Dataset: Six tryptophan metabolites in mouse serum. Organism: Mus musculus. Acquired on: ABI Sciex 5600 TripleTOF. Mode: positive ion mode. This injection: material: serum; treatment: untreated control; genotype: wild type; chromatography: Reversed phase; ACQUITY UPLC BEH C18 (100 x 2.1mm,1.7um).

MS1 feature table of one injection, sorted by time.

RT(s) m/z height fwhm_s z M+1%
475 996.258 5.7e2 12 - -
475 457.300 5.1e2 10 - -
475 126.965 3.4e2 62 - -
475 266.139 3.3e2 14 - -
475 156.965 2.8e2 26 - -
475 390.254 2.3e2 50 - -
475 885.518 2.2e2 17 - -
475 285.280 2.0e2 24 - -
475 61.007 1.5e2 59 - -
475 384.294 1.5e2 12 - -
480 161.095 1.6e3 14 - -
480 426.307 3.0e2 29 - -
480 959.560 2.3e2 21 - -
482 159.963 3.1e2 131 - -
482 316.180 2.4e2 36 - -
482 171.992 2.3e2 21 - -
482 503.319 1.7e2 36 - -
482 627.433 1.5e2 21 - -
485 518.353 7.9e2 10 - -
485 383.264 7.7e2 19 - -
485 371.203 4.5e2 17 - -
485 429.244 2.7e2 43 - -
485 959.577 1.7e2 24 - -
485 183.101 1.6e2 14 - -
485 279.181 1.6e2 26 - -
485 352.236 1.4e2 31 - -
487 236.168 7.6e2 12 - -
487 295.211 4.3e2 17 - -
487 345.188 3.4e2 19 - -
487 84.959 2.9e2 173 - -
487 948.063 2.6e2 14 - -
487 896.529 2.2e2 19 - -
490 195.100 6.4e2 12 - -
490 523.309 6.4e2 17 1 39
490 227.127 2.1e2 43 - -
490 109.101 1.7e2 21 - -
492 400.291 9.3e2 17 1 43
492 991.586 1.3e2 14 - -
494 259.097 2.1e3 7 - -
494 359.205 7.4e2 40 - -
494 283.152 5.2e2 10 - -
494 237.110 4.2e2 12 - -
494 483.352 3.1e2 12 - -
494 197.117 2.5e2 10 - -
494 384.267 2.0e2 19 - -
494 393.295 1.9e2 33 - -
494 445.238 1.6e2 24 - -
494 151.075 1.6e2 14 - -
494 429.249 1.5e2 24 - -
494 321.131 1.3e2 14 - -
494 332.215 1.3e2 14 - -
494 130.159 1.0e2 19 - -
494 235.132 9.1e1 21 - -
497 267.121 5.1e2 24 - -
497 385.222 3.3e2 10 - -
497 533.329 3.0e2 31 - -
497 190.933 2.8e2 59 - -
497 975.562 2.7e2 21 - -
497 236.939 2.6e2 57 - -
497 81.937 2.4e2 152 - -
497 583.403 2.4e2 14 - -
497 281.137 2.2e2 31 - -
497 108.081 1.9e2 86 - -
497 940.375 1.9e2 17 - -
497 541.396 1.7e2 24 - -
497 962.983 1.6e2 14 - -
497 599.435 1.2e2 12 - -
497 374.222 1.2e2 12 - -
497 69.011 1.1e2 50 - -
504 567.337 5.4e2 14 - -
504 249.110 4.8e2 10 - -
506 157.123 1.3e3 7 - -
506 444.318 1.1e3 17 1 36
506 356.265 9.2e2 12 1 24
506 427.291 7.6e2 19 1 25
506 339.239 6.8e2 14 1 23
506 197.115 4.7e2 10 - -
506 453.306 2.8e2 64 - -
506 563.377 2.4e2 31 - -
506 392.289 1.3e2 24 - -
509 299.144 6.6e2 19 - -
509 505.334 5.4e2 10 - -
509 525.365 4.0e2 10 - -
509 454.305 3.6e2 26 - -
509 470.332 3.5e2 19 - -
509 327.179 3.3e2 36 - -
509 313.143 3.0e2 12 - -
509 975.590 2.8e2 19 - -
509 305.159 2.7e2 26 - -
509 215.091 2.5e2 12 - -
509 389.216 2.2e2 21 - -
509 221.115 2.0e2 19 - -
509 153.089 2.0e2 19 - -
509 115.075 1.5e2 24 - -
509 100.957 1.4e2 19 - -
509 131.968 9.7e1 21 - -
513 341.094 1.0e3 12 - -
513 285.102 5.2e2 12 - -
513 211.132 2.3e2 19 - -
513 195.913 1.7e2 40 - -
513 396.263 1.7e2 45 - -
513 171.993 1.3e2 67 - -
513 150.127 8.3e1 24 - -
516 241.074 1.2e3 14 - -
516 291.119 9.5e2 12 - -
516 302.072 8.6e2 14 - -
516 309.228 8.5e2 19 - -
516 301.074 7.5e2 12 - -
516 167.107 5.6e2 14 - -
516 611.362 5.0e2 10 - -
516 153.022 4.9e2 10 - -
516 303.075 4.0e2 7 - -
516 125.095 3.2e2 10 - -
516 287.146 2.3e2 24 - -
516 385.216 1.7e2 26 - -
516 490.307 1.7e2 29 - -
516 214.112 1.6e2 14 - -
516 181.083 1.4e2 24 - -
516 199.132 1.3e2 14 - -
516 145.954 1.1e2 50 - -
518 112.955 1.2e3 181 - -
518 283.151 1.1e3 12 - -
518 488.344 1.0e3 17 1 30
518 285.167 6.7e2 10 - -
518 329.158 6.1e2 10 - -
518 471.319 4.7e2 17 - -
518 253.142 4.0e2 19 - -
518 241.883 3.4e2 12 - -
518 171.101 3.2e2 10 - -
518 173.079 2.6e2 93 - -
518 293.137 2.1e2 19 - -
518 360.207 2.0e2 40 - -
518 245.100 1.7e2 14 - -
518 277.144 1.3e2 14 - -
518 272.153 1.3e2 19 - -
520 405.247 1.8e3 14 1 28
520 400.291 1.3e3 17 1 23
520 383.265 7.0e2 14 - -
520 184.115 5.9e2 7 - -
520 249.110 4.1e2 19 - -
520 251.185 3.3e2 24 - -
520 547.347 3.1e2 21 - -
520 55.934 2.7e2 176 - -
520 239.089 2.6e2 19 - -
520 591.367 2.1e2 36 - -
520 303.883 1.8e2 10 - -
520 229.105 1.7e2 10 - -
520 277.103 1.7e2 43 - -
520 85.940 1.4e2 38 - -
520 417.209 1.4e2 10 - -
520 99.969 1.1e2 26 - -
523 55.008 2.8e2 86 - -
523 655.386 2.0e2 14 - -
528 151.112 1.4e2 24 - -
528 69.993 8.8e1 26 - -
528 83.940 6.9e1 26 - -
530 459.256 1.5e3 10 - -
530 353.254 7.3e2 17 - -
530 355.050 3.5e2 12 - -
530 370.280 3.3e2 14 - -
530 195.100 3.2e2 12 - -
530 432.267 2.3e2 24 - -
530 179.107 1.7e2 26 - -
532 537.323 2.2e3 14 1 38
532 912.484 8.9e2 17 - -
532 295.152 8.4e2 12 - -
532 532.369 8.1e2 14 1 26
532 209.117 5.8e2 17 - -
532 293.197 5.3e2 19 - -
532 208.944 4.3e2 10 - -
532 373.186 4.0e2 10 - -
532 515.343 3.8e2 14 - -
532 233.114 3.6e2 10 - -
532 184.058 3.3e2 14 - -
532 821.370 3.1e2 24 - -
532 98.961 3.0e2 128 - -
532 470.333 2.9e2 12 - -
532 417.166 2.9e2 12 - -
532 68.993 2.9e2 176 - -
532 114.971 2.9e2 29 - -
532 251.127 2.8e2 29 - -
532 570.391 2.8e2 17 - -
532 541.395 2.7e2 14 - -
532 257.247 2.6e2 17 - -
532 305.160 2.4e2 21 - -
532 149.023 2.4e2 43 - -
532 191.104 2.1e2 21 - -
532 440.325 1.9e2 19 - -
532 247.095 1.8e2 14 - -
532 285.279 1.5e2 29 - -
532 249.184 1.0e2 21 - -
535 444.319 8.2e2 12 - -
535 412.291 1.7e2 24 - -
535 137.963 9.4e1 26 - -
535 119.086 6.4e1 17 - -
537 480.278 1.9e3 12 1 35
537 516.300 1.5e3 10 1 37
537 329.194 1.3e3 17 1 23
537 538.281 1.1e3 12 - -
537 449.272 1.0e3 17 - -
537 462.267 4.6e2 17 - -
537 554.248 3.7e2 14 - -
537 315.141 3.1e2 43 - -
537 307.213 2.8e2 14 - -
537 511.347 2.4e2 19 - -
537 271.116 2.4e2 64 - -
537 392.287 2.3e2 33 - -
537 324.238 2.2e2 12 - -
537 279.158 2.1e2 50 - -
537 429.247 1.6e2 24 - -
537 138.977 1.5e2 26 - -
537 258.140 1.3e2 26 - -
537 442.338 1.3e2 17 - -
537 360.209 1.2e2 14 - -
537 314.167 1.0e2 19 - -
539 410.280 2.1e2 43 - -
539 124.087 2.1e2 138 - -
539 101.060 1.1e2 45 - -
539 267.159 8.7e1 24 - -
542 414.306 9.1e2 24 1 38
542 397.280 6.4e2 21 - -
542 297.169 2.8e2 38 - -
542 512.347 2.5e2 24 - -
542 559.369 2.1e2 17 - -
542 302.167 1.8e2 14 - -
542 125.095 1.1e2 12 - -
542 131.967 1.0e2 24 - -
544 581.351 9.2e2 17 1 45
544 287.183 6.0e2 12 - -
544 576.397 5.2e2 17 1 29
544 533.328 4.9e2 19 - -
544 985.544 4.7e2 7 - -
544 117.934 4.6e2 176 - -
544 605.385 4.5e2 14 - -
544 122.096 4.4e2 228 - -
544 393.296 3.4e2 10 - -
544 279.093 3.1e2 17 - -
544 90.507 2.5e2 10 - -
544 169.123 1.7e2 24 - -
544 321.132 1.6e2 14 - -
544 77.999 1.3e2 26 - -
544 79.021 1.2e2 59 - -
544 223.989 1.2e2 12 - -
544 256.079 1.1e2 24 - -
544 56.965 8.4e1 26 - -
549 493.297 3.9e2 12 - -
549 985.448 2.2e2 10 - -
551 777.652 5.1e2 12 - -
551 488.342 4.5e2 17 - -
551 778.322 4.1e2 12 - -
551 255.059 2.1e2 71 - -
551 324.185 1.7e2 12 - -
551 241.142 1.6e2 48 - -
551 221.154 1.2e2 29 - -
554 373.220 1.7e3 19 1 16
554 777.985 1.4e3 12 - -
554 874.983 1.3e3 12 - -
554 458.333 1.3e3 12 1 22
554 777.874 1.3e3 14 3 105
554 874.857 1.1e3 10 2 89
554 777.761 1.1e3 10 3 116
554 999.836 9.4e2 10 - -
554 874.732 8.7e2 10 2 126
554 467.319 6.9e2 10 - -
554 860.466 6.7e2 7 - -
554 441.306 6.4e2 24 - -
554 620.421 6.3e2 12 1 55
554 700.084 6.2e2 10 - -
554 351.238 6.2e2 19 1 39
554 875.481 6.1e2 10 - -
554 999.689 6.0e2 10 - -
554 329.158 5.9e2 10 - -
554 700.193 5.9e2 10 - -
554 625.376 5.4e2 14 - -
554 124.964 5.4e2 226 - -
554 700.289 4.6e2 12 - -
554 700.386 4.3e2 12 - -
554 999.979 4.2e2 12 - -
554 983.527 4.0e2 14 - -
554 277.143 3.8e2 12 - -
554 279.157 3.7e2 10 - -
554 128.951 3.5e2 176 - -
554 777.537 3.0e2 17 - -
554 453.306 3.0e2 55 - -
554 133.928 2.9e2 62 - -
554 194.118 2.8e2 21 - -
554 281.136 2.7e2 12 - -
554 125.986 2.7e2 126 - -
554 407.133 2.4e2 17 - -
554 61.007 2.3e2 57 - -
554 403.231 2.3e2 21 - -
554 287.148 2.3e2 21 - -
554 372.102 1.9e2 29 - -
554 53.844 1.8e2 86 - -
554 80.049 1.7e2 33 - -
556 758.975 2.0e3 10 3 205
556 976.397 1.9e3 10 - -
556 975.533 1.7e3 10 1 47
556 683.379 1.7e3 10 - -
556 854.471 1.6e3 12 - -
556 683.479 1.4e3 10 - -
556 683.579 1.3e3 10 - -
556 241.181 1.2e3 7 - -
556 309.228 1.2e3 21 1 30
556 853.593 1.1e3 10 1 80
556 683.281 1.0e3 10 - -
556 758.861 8.7e2 7 - -
556 368.266 7.5e2 19 1 24
556 683.680 7.0e2 10 - -
556 975.393 6.2e2 10 - -
556 874.606 6.1e2 12 1 84
556 409.281 5.9e2 12 - -
556 186.956 5.4e2 43 - -
556 326.255 5.1e2 14 - -
556 621.528 4.8e2 10 - -
556 874.229 4.5e2 10 - -
556 821.370 4.0e2 24 - -
556 193.120 3.9e2 19 - -
556 387.200 3.4e2 12 - -
556 983.810 3.3e2 10 1 60
556 182.962 3.2e2 86 - -
556 621.252 3.1e2 12 - -
556 371.202 3.0e2 17 - -
556 100.955 2.9e2 12 - -
556 621.622 2.7e2 10 - -
556 309.164 2.5e2 14 - -
556 253.143 2.1e2 21 - -
556 999.402 1.9e2 24 - -
558 683.176 4.1e2 12 - -
558 415.229 1.7e2 21 - -
563 507.315 1.9e3 19 1 25
563 496.274 3.7e2 12 - -
563 537.326 2.9e2 12 - -
563 532.369 2.7e2 12 - -
563 820.866 2.3e2 21 - -
563 327.180 1.5e2 21 - -
563 563.379 1.3e2 17 - -
563 69.011 1.1e2 57 - -
566 417.246 1.0e3 19 - -
566 502.359 9.8e2 19 1 27
566 412.292 8.5e2 17 - -
566 669.403 6.0e2 12 - -
566 485.334 4.9e2 14 1 40
566 369.190 4.2e2 10 - -
566 67.021 3.4e2 173 - -
566 110.008 3.3e2 173 - -
566 116.070 3.2e2 10 - -
566 237.149 3.1e2 7 - -
566 664.449 3.0e2 12 - -
566 313.906 3.0e2 31 - -
566 303.884 2.1e2 31 - -
566 346.197 2.0e2 12 - -
566 84.994 1.8e2 102 - -
566 128.969 1.8e2 21 - -
566 442.308 1.6e2 24 - -
566 97.999 1.3e2 12 - -
566 454.299 1.2e2 24 - -
570 514.285 4.3e2 12 - -
570 265.180 2.8e2 12 - -
570 115.963 2.4e2 135 - -
570 236.168 1.6e2 12 - -
570 197.115 1.1e2 24 - -
573 370.281 1.3e3 17 1 27
573 353.255 7.8e2 14 - -
573 368.211 2.5e2 12 - -
573 569.387 2.2e2 36 - -
573 253.140 2.0e2 12 - -
573 490.305 1.3e2 21 - -
575 369.151 2.1e3 10 - -
575 551.341 1.7e3 14 1 31
575 546.388 6.1e2 21 1 35
575 530.362 2.6e2 19 - -
575 190.933 2.4e2 26 - -
575 236.939 2.3e2 57 - -
575 305.163 2.1e2 17 - -
575 279.178 2.1e2 12 - -
575 209.935 1.8e2 14 - -
575 101.060 1.5e2 38 - -
575 137.964 1.4e2 36 - -
575 90.507 1.4e2 48 - -
575 99.969 1.3e2 24 - -
575 195.137 1.1e2 31 - -
577 315.137 4.0e2 10 - -
577 529.358 3.8e2 17 - -
577 235.132 3.0e2 31 - -
577 277.105 3.0e2 24 - -
577 392.289 2.8e2 14 - -
577 445.279 2.4e2 12 - -
577 323.185 2.2e2 29 - -
577 257.248 1.7e2 48 - -
577 186.221 1.3e2 26 - -
577 125.963 1.3e2 43 - -
577 140.995 1.1e2 26 - -
580 414.307 1.9e3 14 - -
580 363.217 1.5e3 7 - -
580 397.281 5.6e2 17 - -
580 461.273 4.4e2 19 - -
580 287.184 3.3e2 12 - -
580 261.131 2.9e2 17 - -
580 239.164 2.5e2 14 - -
